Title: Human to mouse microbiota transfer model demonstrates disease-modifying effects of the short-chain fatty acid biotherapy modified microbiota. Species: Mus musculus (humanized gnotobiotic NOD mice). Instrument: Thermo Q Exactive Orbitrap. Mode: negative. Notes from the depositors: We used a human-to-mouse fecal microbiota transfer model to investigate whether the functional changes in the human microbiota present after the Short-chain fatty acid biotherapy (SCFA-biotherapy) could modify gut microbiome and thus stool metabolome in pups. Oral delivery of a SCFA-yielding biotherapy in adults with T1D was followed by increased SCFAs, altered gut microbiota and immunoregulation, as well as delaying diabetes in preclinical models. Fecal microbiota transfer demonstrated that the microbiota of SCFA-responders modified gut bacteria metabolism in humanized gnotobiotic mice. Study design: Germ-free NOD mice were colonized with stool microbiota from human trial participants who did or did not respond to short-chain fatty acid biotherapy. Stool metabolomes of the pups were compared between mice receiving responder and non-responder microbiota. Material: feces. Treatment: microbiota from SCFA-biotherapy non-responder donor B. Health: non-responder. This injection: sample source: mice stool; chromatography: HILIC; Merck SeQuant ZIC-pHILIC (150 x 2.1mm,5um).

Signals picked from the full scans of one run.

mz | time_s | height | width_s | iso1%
464.2142 | 902 | 3.4e5 | 18 | -
359.0616 | 903 | 2.5e6 | 21 | 16
124.0400 | 903 | 2.0e6 | 23 | -
152.0724 | 903 | 1.0e6 | 15 | -
325.1254 | 903 | 5.4e5 | 11 | -
229.0351 | 903 | 5.3e5 | 34 | -
346.1268 | 903 | 4.9e5 | 15 | -
403.1460 | 903 | 3.0e5 | 28 | -
349.0746 | 903 | 3.0e5 | 16 | -
290.0451 | 903 | 2.7e5 | 20 | -
287.1248 | 903 | 2.6e5 | 21 | -
474.1805 | 903 | 2.5e5 | 27 | -
199.0246 | 904 | 1.0e6 | 26 | -
223.0280 | 904 | 8.8e5 | 20 | -
167.0436 | 904 | 7.8e5 | 14 | -
269.0886 | 904 | 6.8e5 | 30 | -
277.1044 | 904 | 3.7e5 | 20 | -
231.0618 | 904 | 3.1e5 | 13 | -
89.0242 | 905 | 2.0e6 | 12 | -
196.0614 | 905 | 6.1e5 | 24 | -
142.0508 | 905 | 5.9e5 | 39 | -
149.0453 | 905 | 4.6e5 | 54 | -
356.1205 | 905 | 2.5e5 | 35 | -
141.0166 | 906 | 6.3e5 | 17 | -
290.1009 | 906 | 3.3e5 | 16 | -
113.0243 | 907 | 1.8e6 | 52 | -
359.1196 | 907 | 6.3e5 | 13 | -
314.0864 | 907 | 4.2e5 | 12 | -
283.1050 | 907 | 3.7e5 | 28 | -
153.0175 | 907 | 3.0e5 | 29 | -
260.1249 | 908 | 2.3e6 | 13 | 11
143.0348 | 908 | 1.1e6 | 50 | -
175.0246 | 908 | 1.1e6 | 23 | -
160.0613 | 908 | 1.1e6 | 25 | -
119.0348 | 909 | 1.3e6 | 50 | -
373.1595 | 909 | 6.4e5 | 16 | -
378.1037 | 909 | 6.3e5 | 19 | -
291.1195 | 909 | 4.1e5 | 22 | -
87.0085 | 909 | 3.2e5 | 66 | -
94.0297 | 909 | 2.6e5 | 5 | -
